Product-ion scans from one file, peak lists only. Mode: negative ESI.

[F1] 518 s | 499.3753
mz: [499.3753]
intensity: [100]

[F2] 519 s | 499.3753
mz: [61.9884, 202.0788]
intensity: [100, 15]

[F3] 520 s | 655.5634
mz: [202.0788, 203.0816, 655.5635]
intensity: [100, 18, 55]

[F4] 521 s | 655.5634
mz: [202.0788, 203.0816, 655.5627]
intensity: [100, 20, 52]

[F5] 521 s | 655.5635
mz: [655.5635]
intensity: [100]

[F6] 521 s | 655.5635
mz: [202.0788, 203.0818]
intensity: [100, 13]

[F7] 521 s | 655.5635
mz: [202.0788, 203.0823, 655.5641]
intensity: [100, 13, 42]

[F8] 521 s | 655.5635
mz: [202.0788, 203.0826, 655.5656]
intensity: [100, 21, 38]

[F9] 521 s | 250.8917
mz: [248.8936, 250.8917]
intensity: [100, 46]

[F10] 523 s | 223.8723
mz: [80.0016, 115.9207, 120.0316, 126.9647, 144.9235, 145.9630, 146.9659, 159.8867, 186.9057, 188.9039, 202.0788, 203.0821, 221.8746, 223.8723]
intensity: [8, 12, 8, 14, 5, 47, 6, 7, 22, 10, 100, 17, 17, 13]

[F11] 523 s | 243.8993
mz: [61.9884, 243.8994]
intensity: [68, 100]

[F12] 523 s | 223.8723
mz: [61.9884, 161.8845, 202.0788, 223.8724]
intensity: [100, 76, 12, 7]

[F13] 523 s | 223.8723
mz: [61.9885, 161.8846, 202.0788]
intensity: [100, 82, 9]

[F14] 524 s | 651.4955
mz: [651.4957]
intensity: [100]

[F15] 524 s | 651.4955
mz: [651.4954]
intensity: [100]

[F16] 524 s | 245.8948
mz: [61.9885, 199.9019, 202.0788, 245.8950]
intensity: [69, 30, 10, 100]

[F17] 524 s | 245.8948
mz: [61.9885, 199.9019, 202.0788, 245.8950]
intensity: [70, 30, 13, 100]

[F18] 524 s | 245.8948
mz: [61.9884, 199.9017, 202.0788, 245.8947]
intensity: [75, 31, 9, 100]

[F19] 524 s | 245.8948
mz: [61.9884, 199.9017, 245.8948]
intensity: [79, 32, 100]

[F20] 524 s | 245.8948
mz: [61.9884, 199.9018, 245.8949]
intensity: [75, 32, 100]

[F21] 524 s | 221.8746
mz: [61.9885, 159.8870, 202.0788, 221.8748]
intensity: [46, 100, 12, 38]

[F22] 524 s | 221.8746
mz: [61.9885, 159.8869, 202.0788, 221.8748]
intensity: [47, 100, 14, 41]

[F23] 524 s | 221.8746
mz: [61.9884, 159.8869, 221.8746]
intensity: [46, 100, 38]

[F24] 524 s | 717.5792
mz: [717.5790]
intensity: [100]

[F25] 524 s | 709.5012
mz: [202.0788, 709.5007]
intensity: [17, 100]

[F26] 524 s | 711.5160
mz: [243.8993, 245.8948, 247.8922, 248.8936, 250.8917, 651.4956, 652.4988, 695.5201, 696.5236, 711.5161]
intensity: [100, 39, 5, 43, 20, 22, 9, 15, 5, 11]

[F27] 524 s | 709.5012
mz: [695.5201, 696.5236, 709.5012]
intensity: [45, 14, 100]

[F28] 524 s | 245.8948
mz: [61.9884, 199.9017, 245.8947]
intensity: [77, 34, 100]

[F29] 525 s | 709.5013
mz: [202.0788, 709.5013]
intensity: [18, 100]

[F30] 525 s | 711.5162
mz: [711.5141]
intensity: [100]
